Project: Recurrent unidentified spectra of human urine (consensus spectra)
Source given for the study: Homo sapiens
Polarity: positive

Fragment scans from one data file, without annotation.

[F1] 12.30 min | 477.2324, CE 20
160.963 17
178.227 27
220.270 15
290.227 16
301.106 28
340.063 16
385.058 21
443.392 18
477.231 999

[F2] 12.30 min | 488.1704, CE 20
85.070 47
97.014 28
129.980 48
132.149 48
145.871 48
217.192 28
251.107 357
269.118 641
270.078 105
287.129 95
288.090 51
302.959 40
306.003 52
313.107 241
314.069 186
315.136 53
393.140 49
400.191 97
435.868 48
444.182 417
458.524 49
488.172 999

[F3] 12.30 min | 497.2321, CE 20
56.919 25
93.893 42
162.022 100
167.022 43
179.049 999
184.033 44
197.081 48
201.949 31
220.828 44
228.182 44
245.069 27
255.174 123
267.894 42
269.117 62
283.168 71
301.180 243
302.697 44
351.162 232
386.354 48
416.013 40

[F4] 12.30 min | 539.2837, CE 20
74.986 22
87.004 29
136.884 25
178.227 63
189.774 27
220.109 506
235.156 274
263.151 999
271.952 28
288.087 31
326.901 27
332.930 27
376.235 687
380.956 35
396.226 43
425.666 26
477.282 121
495.293 671
515.468 23
539.284 40

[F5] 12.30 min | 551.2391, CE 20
52.928 34
73.030 32
86.875 35
170.139 39
185.971 27
188.038 21
251.108 38
269.117 53
295.069 82
295.909 33
307.334 18
319.159 31
327.827 34
336.160 524
337.143 41
354.170 85
361.182 39
387.055 28
438.065 31
446.233 60
457.967 36
463.260 344
507.249 348
534.217 31
551.239 999

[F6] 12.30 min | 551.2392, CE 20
89.034 36
157.015 19
158.118 32
175.830 19
178.228 75
188.235 35
206.975 21
225.884 24
241.237 17
243.074 27
255.081 32
256.061 17
269.117 128
287.127 44
295.068 85
335.337 32
336.159 544
337.142 53
354.170 122
379.190 42
401.446 36
423.166 36
446.233 113
454.006 32
463.259 293
490.221 33
507.250 251
528.714 36
534.219 32
551.239 999

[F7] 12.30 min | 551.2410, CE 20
74.092 53
96.857 51
152.103 29
158.992 52
159.922 49
165.924 62
178.210 28
248.958 47
251.108 60
269.118 91
295.069 66
336.160 587
354.171 71
390.246 52
406.483 45
446.236 120
455.838 45
463.259 399
463.531 28
489.237 63
490.897 51
507.248 267
537.473 33
551.240 999

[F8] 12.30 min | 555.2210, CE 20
70.896 46
88.080 49
95.911 47
169.978 41
178.226 85
256.170 51
281.068 70
299.080 999
317.092 74
340.724 43
361.682 48
476.052 51
493.224 70
537.212 657
555.222 356

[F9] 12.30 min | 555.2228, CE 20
95.854 62
111.129 59
178.229 222
196.233 59
205.089 39
281.069 125
299.081 999
307.720 61
310.950 59
317.091 141
388.284 61
427.188 59
440.338 60
491.051 80
509.566 65
515.093 58
537.212 633
555.225 391

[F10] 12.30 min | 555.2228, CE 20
68.098 27
79.036 46
79.071 45
125.856 42
198.881 52
248.901 48
256.220 44
260.931 26
264.744 43
266.756 52
269.081 59
276.950 39
279.700 24
281.069 77
284.208 45
299.081 999
299.723 46
317.091 134
343.853 37
349.390 56
388.866 45
463.024 45
493.223 96
527.017 69
537.213 679
555.222 370

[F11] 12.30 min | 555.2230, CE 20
69.889 34
72.004 62
77.090 37
82.880 35
98.050 39
142.866 45
167.136 63
183.079 61
225.208 66
299.081 999
317.092 138
366.920 54
370.937 35
397.370 62
404.140 44
423.129 62
493.223 93
537.214 638
547.554 62
555.223 426

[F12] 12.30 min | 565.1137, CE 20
104.882 62
111.131 59
141.064 60
206.212 60
240.967 33
244.903 58
274.039 105
286.039 92
286.878 62
288.018 61
292.049 137
300.953 57
302.034 169
330.029 824
348.040 189
372.041 64
389.082 999
390.051 390
407.091 390
431.094 92
432.327 59
469.668 59
546.549 64

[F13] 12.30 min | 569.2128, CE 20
90.125 25
102.123 27
105.898 27
123.142 23
147.811 26
161.188 25
241.084 69
269.080 999
278.995 24
287.090 128
313.069 100
393.181 34
420.075 23
480.944 28

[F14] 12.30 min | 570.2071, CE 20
52.020 43
94.879 51
105.053 30
146.184 53
178.203 32
178.226 188
185.025 55
195.050 29
260.730 36
269.080 178
270.078 999
274.829 51
288.090 152
299.812 53
315.085 54
349.924 51
355.992 51
380.155 51
400.384 51
443.525 50
482.231 115
492.304 52
516.981 56

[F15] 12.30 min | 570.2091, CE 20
125.099 25
147.965 26
178.227 60
231.160 25
236.836 24
244.258 21
257.150 46
266.737 23
269.032 26
269.079 190
270.077 999
287.089 30
288.088 174
309.976 27
313.034 24
314.067 50
315.050 23
320.898 23
324.651 28
345.075 23
358.749 23
394.395 24
424.688 26
430.851 25
479.355 21
482.229 91
510.188 26
570.214 44

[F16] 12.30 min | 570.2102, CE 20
172.026 30
192.071 29
200.219 26
247.166 24
257.149 26
268.060 28
269.080 153
270.077 999
287.089 29
288.088 110
314.067 39
330.727 30
352.937 27
426.783 29
482.229 95
526.219 36
530.677 28
536.534 30
570.211 31

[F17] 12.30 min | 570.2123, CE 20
64.894 22
77.884 20
141.986 20
203.197 21
257.149 27
269.079 126
270.077 999
276.091 27
288.088 120
314.068 37
315.051 24
332.141 26
380.149 27
387.282 23
398.159 24
456.680 25
482.229 97
517.550 21
526.221 41
568.570 22
570.212 24

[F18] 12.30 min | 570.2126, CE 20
99.032 24
116.866 27
185.024 28
242.087 21
257.149 31
269.079 146
270.077 999
279.845 25
288.088 118
314.068 43
380.151 31
395.096 28
476.239 28
482.230 127
526.220 36

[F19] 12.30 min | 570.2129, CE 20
87.033 25
178.214 66
269.080 150
270.077 999
287.090 29
288.088 156
314.067 65
344.727 27
347.092 26
355.130 34
364.066 27
398.161 32
482.231 148
494.764 29
510.807 28
526.219 25
570.210 34

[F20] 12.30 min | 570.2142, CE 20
57.007 34
86.040 31
97.113 33
148.049 33
195.206 32
257.151 42
269.080 180
270.078 999
288.088 181
314.067 42
315.051 35
372.203 31
396.956 29
409.862 32
411.468 34
443.306 32
451.026 38
458.989 29
482.231 121
526.223 40
535.832 33
546.505 28

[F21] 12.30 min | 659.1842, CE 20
66.020 31
103.857 55
421.059 36
454.770 35
463.130 58
483.153 999
515.293 54
576.634 48
601.378 65
634.866 55

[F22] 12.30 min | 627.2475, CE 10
451.215 59
627.247 999

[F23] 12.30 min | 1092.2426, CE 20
67.085 32
75.889 26
84.052 35
125.143 20
198.053 74
274.039 35
286.039 40
330.029 233
348.040 40
349.667 32
355.911 38
372.040 41
389.082 615
390.050 999
391.020 44
403.727 34
407.092 331
408.060 58
448.765 34
477.298 36
507.653 32
523.995 33
536.762 32
552.011 35
710.325 35
765.976 35
779.737 37
785.967 41
916.701 33
1074.373 35

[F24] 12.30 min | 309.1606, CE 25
181.017 5
262.990 8
291.150 6
309.160 999

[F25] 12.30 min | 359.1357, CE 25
120.045 34
130.065 55
149.071 47
153.079 238
165.066 115
166.074 27
178.050 23
183.081 999
183.100 178
200.128 30
212.053 43
284.104 55
321.970 20
343.999 68
359.137 448

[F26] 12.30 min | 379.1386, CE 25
85.029 39
136.048 20
141.018 66
157.101 45
175.112 999
203.069 27
203.106 36
293.097 35

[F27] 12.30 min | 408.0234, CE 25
130.066 91
176.970 58
191.996 115
192.965 45
204.965 73
206.012 999
207.009 282
220.027 69
220.960 49
224.022 109
225.020 92
229.028 112
232.097 46
232.960 47
234.006 133
250.001 169
250.970 234
251.009 590
251.979 48
252.018 150
260.022 52
264.017 119
272.022 43
274.025 57
277.997 76
284.022 41
288.017 57
292.012 699
293.010 67
304.012 347
318.057 148
320.008 130
320.073 67
332.007 170
350.018 113
364.062 190

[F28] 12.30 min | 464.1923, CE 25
107.049 30
114.066 21
130.065 25
199.076 999
288.123 85
420.020 24

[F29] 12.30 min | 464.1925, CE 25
96.101 20
177.055 28
213.091 999
288.123 35
320.136 33
321.139 30
346.015 21
424.004 23
441.017 40
464.194 25

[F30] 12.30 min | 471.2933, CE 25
65.066 30
77.062 23
114.066 219
116.071 33
121.066 34
177.055 51
178.226 93
212.103 47
229.130 999
264.164 28
295.152 106
295.202 41
311.910 33
312.203 46
340.199 33
351.267 30
358.210 44
368.769 30
368.980 38
397.176 39
427.188 42
471.293 431

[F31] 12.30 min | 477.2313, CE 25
52.007 8
55.079 7
67.007 9
78.095 14
138.151 11
156.992 13
162.987 7
213.158 12
347.383 14
477.231 999

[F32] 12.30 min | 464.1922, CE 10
213.091 999
389.124 29
464.192 281

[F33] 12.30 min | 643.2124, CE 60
50.037 60
52.910 61
56.965 155
70.065 70
100.991 133
119.002 193
133.017 97
145.017 260
162.983 55
163.028 687
177.044 279
178.227 106
181.038 78
187.027 83
189.044 648
194.183 63
203.059 118
207.054 647
210.070 69
221.070 89
233.070 999
247.085 118
251.080 178
251.106 69
259.085 73
273.897 51
277.096 247
321.121 61
368.942 49
369.925 57
374.169 55
389.427 63
437.389 72
464.036 69
506.360 60
551.268 65

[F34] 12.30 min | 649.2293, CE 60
53.998 55
54.070 57
62.982 80
103.877 59
107.008 78
131.008 81
142.982 76
151.034 145
152.967 56
177.007 53
178.049 63
195.060 211
211.008 70
213.022 71
224.788 62
239.086 151
243.121 65
265.103 68
283.113 118
287.146 106
321.763 58
344.000 60
405.210 65
433.206 90
473.197 999
489.750 66
518.029 55
644.900 52

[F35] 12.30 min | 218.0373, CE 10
85.028 78
97.028 45
98.975 234
116.985 83
121.028 999
122.031 54
134.995 24
172.974 83
190.985 278
194.995 31
208.995 50
213.005 51

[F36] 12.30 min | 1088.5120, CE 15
51.907 66
59.959 61
118.062 33
124.900 58
125.139 66
204.015 37
228.789 63
253.966 62
286.140 999
287.143 74
320.661 62
390.690 37
479.945 64
527.286 66
527.352 61
536.305 53
666.357 57
859.757 67
963.045 69
1081.570 67

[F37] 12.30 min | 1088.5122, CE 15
98.136 30
154.836 55
167.041 57
172.812 53
189.163 58
198.218 53
222.948 60
275.886 49
286.140 999
287.143 124
305.111 45
323.079 60
417.493 58
421.986 54
429.519 60
482.850 58
493.773 59
570.683 50
618.961 51
621.942 48
629.031 55
641.071 53
659.604 55
681.815 57
728.691 51
737.493 45
880.526 54
912.111 57
1003.624 51

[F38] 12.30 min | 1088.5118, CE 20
54.084 28
116.070 36
171.077 50
173.093 38
230.164 22
234.976 29
277.279 32
286.140 999
287.143 78
358.822 33
425.326 33
464.043 33
514.244 33
525.350 35
527.243 34
560.406 42
599.965 28
620.643 30
634.139 36
674.214 33
704.080 27
870.012 32

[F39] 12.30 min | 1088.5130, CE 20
116.071 53
171.077 42
178.225 95
222.061 24
286.140 999
287.143 70
304.310 21
331.986 26
333.653 23
357.178 39
403.005 21
404.872 22
456.675 24
478.503 23
555.766 25
692.058 20
820.428 25
840.101 24
972.262 26
1029.293 29

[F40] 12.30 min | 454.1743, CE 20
65.930 50
75.048 45
85.113 32
150.867 51
255.223 52
261.116 515
278.103 57
278.142 999
353.055 48
376.466 46
380.135 67
435.789 48
436.405 42
454.173 634
